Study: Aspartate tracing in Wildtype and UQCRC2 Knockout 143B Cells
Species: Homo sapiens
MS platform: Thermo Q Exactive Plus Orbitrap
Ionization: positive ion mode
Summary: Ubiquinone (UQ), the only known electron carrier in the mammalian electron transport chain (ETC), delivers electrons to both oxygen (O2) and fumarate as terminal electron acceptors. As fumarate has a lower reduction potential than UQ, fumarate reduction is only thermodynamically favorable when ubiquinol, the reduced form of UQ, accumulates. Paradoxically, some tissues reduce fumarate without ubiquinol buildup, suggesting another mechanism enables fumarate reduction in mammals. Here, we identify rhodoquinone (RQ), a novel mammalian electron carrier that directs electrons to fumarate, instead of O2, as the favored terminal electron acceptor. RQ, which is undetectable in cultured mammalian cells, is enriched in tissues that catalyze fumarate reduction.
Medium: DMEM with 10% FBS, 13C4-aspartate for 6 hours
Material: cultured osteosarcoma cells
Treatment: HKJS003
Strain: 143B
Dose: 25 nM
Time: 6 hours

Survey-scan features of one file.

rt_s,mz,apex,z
644,118.123,2.8e4,-
646,212.108,4.3e4,-
646,308.279,3.4e4,-
646,145.097,3.3e4,-
646,319.923,3.3e4,-
646,691.058,3.1e4,-
646,388.253,2.9e4,-
647,307.083,2.5e5,2
647,669.078,2.1e5,1
647,519.178,4.9e4,-
647,429.278,4.1e4,-
647,283.263,3.6e4,-
647,214.180,3.1e4,-
647,200.128,2.9e4,-
649,103.956,1.4e5,-
649,617.946,7.0e4,-
649,271.143,6.8e4,-
649,516.425,3.7e4,-
649,733.103,3.7e4,-
649,205.154,3.5e4,-
649,181.059,3.3e4,-
649,89.025,3.0e4,-
649,206.138,2.7e4,-
650,616.169,1.4e5,-
650,238.038,8.4e4,-
650,228.195,4.4e4,-
650,484.116,3.9e4,-
650,346.046,3.8e4,-
650,657.120,3.5e4,-
650,227.200,3.3e4,-
651,212.086,1.1e5,-
651,618.072,5.3e4,-
651,270.242,3.2e4,-
651,264.195,2.9e4,-
653,399.144,5.1e4,-
653,651.114,4.7e4,-
653,202.122,2.8e4,-
653,206.190,2.6e4,-
654,259.092,1.8e5,-
656,277.102,2.3e5,-
657,74.099,1.3e5,-
657,212.081,4.9e4,-
659,145.985,7.4e4,-
659,285.069,4.0e4,-
659,223.096,3.7e4,-
659,164.070,2.8e4,-
659,222.185,2.3e4,-
660,263.087,1.8e5,-
660,171.157,6.2e4,-
660,617.821,3.7e4,-
660,140.070,2.9e4,-
660,163.123,2.9e4,-
662,245.076,1.7e5,-
662,235.913,5.4e4,-
662,90.018,4.4e4,-
662,192.102,3.3e4,-
662,103.087,2.9e4,-
663,444.031,6.1e4,-
663,171.100,4.9e4,-
663,280.096,4.6e4,-
663,151.112,4.4e4,-
663,127.075,4.0e4,-
663,604.921,3.3e4,-
663,262.180,2.8e4,-
663,138.128,2.7e4,-
665,271.053,1.1e5,-
665,253.085,9.0e4,-
665,502.002,7.5e4,-
665,506.943,5.7e4,-
665,506.958,5.5e4,-
665,89.073,5.0e4,-
665,127.123,3.5e4,-
665,237.184,3.3e4,-
665,298.186,2.9e4,-
665,220.169,2.5e4,-
666,259.021,5.6e4,-
666,179.106,3.6e4,-
666,197.117,3.1e4,-
666,229.143,2.8e4,-
668,127.112,3.8e4,-
668,530.033,2.7e4,-
669,233.914,5.3e4,-
669,460.949,3.9e4,-
669,487.985,3.7e4,-
669,611.182,2.7e4,-
669,178.086,2.1e4,-
670,304.175,3.9e4,-
670,164.136,3.5e4,-
670,458.383,3.5e4,-
670,157.086,3.3e4,-
672,384.966,4.8e4,-
672,207.138,2.7e4,-
672,299.013,2.5e4,-
672,206.139,2.4e4,-
672,89.025,2.3e4,-
673,341.003,8.8e4,-
673,382.959,5.0e4,-
673,243.185,4.3e4,-
673,137.025,4.1e4,-
673,124.052,3.9e4,-
673,176.093,3.3e4,-
673,100.040,2.9e4,-
673,233.190,2.4e4,-
675,362.985,1.8e5,-
675,171.156,5.1e4,-
675,139.086,3.9e4,-
675,147.984,3.9e4,-
675,123.060,3.1e4,-
675,159.157,3.0e4,-
675,210.112,3.0e4,-
676,142.938,4.0e4,-
676,206.190,3.1e4,-
676,160.116,2.8e4,-
676,153.102,2.6e4,-
678,400.969,6.6e4,-
678,202.997,5.7e4,-
678,135.117,4.1e4,-
678,440.961,3.3e4,-
678,213.123,2.7e4,-
678,99.092,2.5e4,-
679,403.998,2.6e4,-
681,256.030,4.4e4,-
681,101.108,4.2e4,-
681,227.154,3.4e4,-
681,177.091,3.3e4,-
681,270.242,3.2e4,-
682,164.128,1.4e5,-
682,171.156,5.4e4,-
682,215.016,3.9e4,-
682,126.128,3.8e4,-
682,140.082,3.0e4,-
684,483.991,1.3e5,-
684,606.083,4.1e4,-
684,335.278,3.7e4,-
684,115.131,2.3e4,-
685,369.249,2.0e5,-
685,399.250,3.6e4,-
685,388.253,3.0e4,-
685,505.959,3.0e4,-
685,316.284,2.9e4,-
685,288.253,2.6e4,-
685,391.283,2.5e4,-
687,352.305,4.4e4,-
687,237.954,3.7e4,-
687,125.060,3.3e4,-
687,255.195,2.9e4,-
687,110.097,2.7e4,-
687,169.122,2.6e4,-
688,185.117,3.8e4,-
688,332.185,3.6e4,-
688,358.233,3.1e4,-
688,135.117,3.0e4,-
689,185.128,1.4e5,-
689,370.252,4.7e4,-
689,684.201,3.9e4,-
689,281.247,3.4e4,-
689,141.983,2.6e4,-
691,243.185,8.3e4,-
691,171.100,4.9e4,-
691,236.998,3.6e4,-
691,280.096,3.2e4,-
692,97.040,3.7e4,-
692,201.123,3.1e4,-
694,115.087,2.1e5,-
694,148.075,4.0e4,-
694,211.133,3.8e4,-
694,210.112,3.3e4,-
694,227.200,3.2e4,-
694,213.148,3.0e4,-
694,219.174,2.9e4,-
695,306.093,4.6e4,-
695,325.143,3.6e4,-
695,200.128,3.2e4,-
697,176.093,4.4e4,-
697,289.980,3.6e4,-
697,145.097,3.0e4,-
697,105.045,2.9e4,-
697,187.107,2.8e4,-
697,207.138,2.5e4,-
697,357.249,2.3e4,-
697,280.263,2.3e4,-
697,170.093,2.2e4,-
698,215.153,2.6e5,-
698,122.097,4.2e4,-
698,214.159,3.3e4,-
698,185.082,3.3e4,-
698,178.086,3.0e4,-
698,164.115,2.9e4,-
700,267.143,4.5e4,-
700,174.149,3.1e4,-
700,346.046,3.1e4,-
701,177.091,3.8e4,-
701,196.118,3.2e4,-
701,88.080,3.0e4,-
703,171.157,5.4e4,-
703,99.056,4.2e4,-
703,300.891,3.4e4,-
703,225.185,3.2e4,-
703,283.190,3.0e4,-
703,140.070,2.7e4,-
705,424.101,8.4e4,-
705,128.954,3.0e4,-
707,357.933,2.9e4,-
708,175.112,3.3e4,-
708,283.263,3.3e4,-
708,115.131,3.1e4,-
710,144.102,2.2e5,-
710,243.158,6.4e4,-
710,204.007,5.2e4,-
710,420.331,4.0e4,-
710,237.954,3.8e4,-
710,206.139,3.2e4,-
710,287.241,3.0e4,-
710,137.025,2.7e4,-
710,135.117,2.6e4,-
711,124.041,1.2e5,-
711,121.101,5.1e4,-
711,185.117,4.5e4,-
711,141.102,4.4e4,-
711,280.983,3.7e4,-
711,611.183,3.3e4,-
711,402.321,3.2e4,-
711,311.100,3.2e4,-
711,165.102,3.2e4,-
711,241.216,3.0e4,-
711,255.195,2.8e4,-
713,101.071,1.2e5,-
713,204.123,7.4e4,-
713,262.050,6.1e4,-
713,143.118,5.3e4,-
713,101.108,5.0e4,-
713,262.180,3.8e4,-
713,223.075,3.3e4,-
713,306.075,3.0e4,-
713,192.102,2.8e4,-
714,188.107,4.3e4,-
714,206.154,4.1e4,-
714,274.216,4.1e4,-
714,163.123,3.6e4,-
714,143.081,3.5e4,-
714,316.284,3.1e4,-
714,122.060,2.9e4,-
714,264.195,2.9e4,-
716,220.925,5.0e4,-
716,210.112,3.4e4,-
716,335.279,3.2e4,-
716,198.112,2.5e4,-
717,171.157,5.7e4,-
717,418.379,3.8e4,-
719,352.305,3.6e4,-
719,199.177,3.0e4,-
719,92.058,2.6e4,-
720,269.247,3.1e4,-
722,235.080,4.0e4,-
722,181.031,3.2e4,-
722,242.284,3.0e4,-
722,141.983,3.0e4,-
722,211.169,2.8e4,-
723,173.156,4.7e4,-
723,164.930,4.7e4,-
723,200.128,3.7e4,-
724,118.123,3.5e4,-
724,97.040,3.3e4,-
724,225.138,3.1e4,-
724,364.226,2.8e4,-
724,346.046,2.3e4,-
726,523.997,7.6e4,-
726,275.091,3.9e4,-
726,98.060,3.6e4,-
729,161.980,5.8e4,-
729,281.939,3.5e4,-
729,111.081,3.0e4,-
729,123.092,2.8e4,-
730,173.165,3.2e4,-
730,244.190,3.2e4,-
730,210.112,2.9e4,-
730,202.122,2.9e4,-
730,252.144,2.5e4,-
732,212.081,4.2e4,-
732,122.006,4.1e4,-
732,198.149,3.9e4,-
732,198.112,3.1e4,-
732,211.133,2.6e4,-
733,206.190,3.0e4,-
733,181.086,3.0e4,-
733,162.091,2.6e4,-
733,265.216,2.6e4,-
735,215.153,2.5e5,1
735,171.157,5.8e4,-
735,125.060,3.0e4,-
735,175.112,2.9e4,-
735,169.122,2.8e4,-
735,173.074,2.5e4,-
736,125.096,4.8e4,-
736,100.040,3.4e4,-
736,140.071,3.0e4,-
736,199.132,3.0e4,-
736,123.060,2.8e4,-
736,185.082,2.8e4,-
738,213.185,4.4e4,-
738,264.195,3.2e4,-
739,201.123,3.6e4,-
739,270.242,3.1e4,-
739,206.117,2.7e4,-
741,157.079,2.4e5,-
741,123.117,4.4e4,-
741,226.180,4.2e4,-
741,176.093,3.8e4,-
741,141.139,3.4e4,-
741,213.148,3.2e4,-
742,227.154,2.9e4,-
743,420.331,3.7e4,-
743,164.115,3.1e4,-
745,243.185,4.6e4,-
746,283.190,4.0e4,-
746,316.284,3.5e4,-
748,216.632,7.3e4,-
748,101.108,4.6e4,-
748,611.184,4.4e4,-
748,212.164,4.3e4,-
748,283.263,3.7e4,-
748,121.966,3.2e4,-
748,208.169,3.0e4,-
749,209.074,6.0e4,-
749,160.097,3.9e4,-
749,200.128,3.1e4,-
751,289.040,5.5e4,-
751,90.018,3.5e4,-
751,145.097,3.0e4,-
752,271.143,1.8e5,-
752,212.084,1.2e5,-
752,191.077,1.0e5,-
752,218.186,9.8e4,-
752,121.028,5.6e4,-
752,365.035,4.9e4,-
752,174.149,4.0e4,-
752,173.074,3.5e4,-
752,399.144,3.4e4,-
752,342.300,2.4e4,-
754,358.200,2.2e5,1
754,191.102,1.8e5,-
754,169.094,1.7e5,-
754,210.108,1.3e5,-
754,267.059,8.7e4,-
754,212.081,4.3e4,-
754,264.195,2.9e4,-
754,363.046,2.5e4,-
755,134.118,3.4e4,-
755,185.117,3.3e4,-
755,315.187,3.0e4,-
755,225.148,2.9e4,-
755,115.131,2.8e4,-
755,212.149,2.6e4,-
757,129.102,2.4e5,-
757,212.105,1.1e5,-
757,158.165,3.7e4,-
757,111.081,3.3e4,-
757,207.138,2.5e4,-
758,758.220,3.7e4,-
758,139.086,3.3e4,-
759,155.070,5.0e4,-
759,176.143,4.0e4,-
759,123.051,3.8e4,-
759,123.117,3.5e4,-
759,280.263,3.3e4,-
759,197.153,3.1e4,-
759,162.091,3.1e4,-
761,177.127,3.8e4,-
761,185.082,3.5e4,-
761,82.066,3.4e4,-
761,468.182,3.0e4,-
762,125.060,3.6e4,-
762,211.133,3.6e4,-
762,388.253,3.5e4,-
762,214.158,3.2e4,-
764,555.146,6.2e4,-
764,348.071,4.8e4,-
764,179.106,3.8e4,-
764,167.118,2.5e4,-
764,382.014,2.5e4,-
765,360.032,2.3e5,-
765,194.045,1.0e5,-
765,258.060,8.8e4,-
765,366.040,7.2e4,-
765,212.055,7.1e4,-
765,385.072,6.8e4,-
765,665.128,4.9e4,-
765,240.050,4.5e4,-
765,429.278,4.3e4,-
765,174.149,3.0e4,-
767,276.071,1.3e5,-
767,326.090,1.1e5,-
767,204.123,3.6e4,-
767,287.240,3.1e4,-
768,204.138,4.6e4,-
768,442.022,3.9e4,-
768,211.169,3.1e4,-
768,283.190,2.6e4,-
770,286.055,1.0e5,-
770,400.243,5.1e4,-
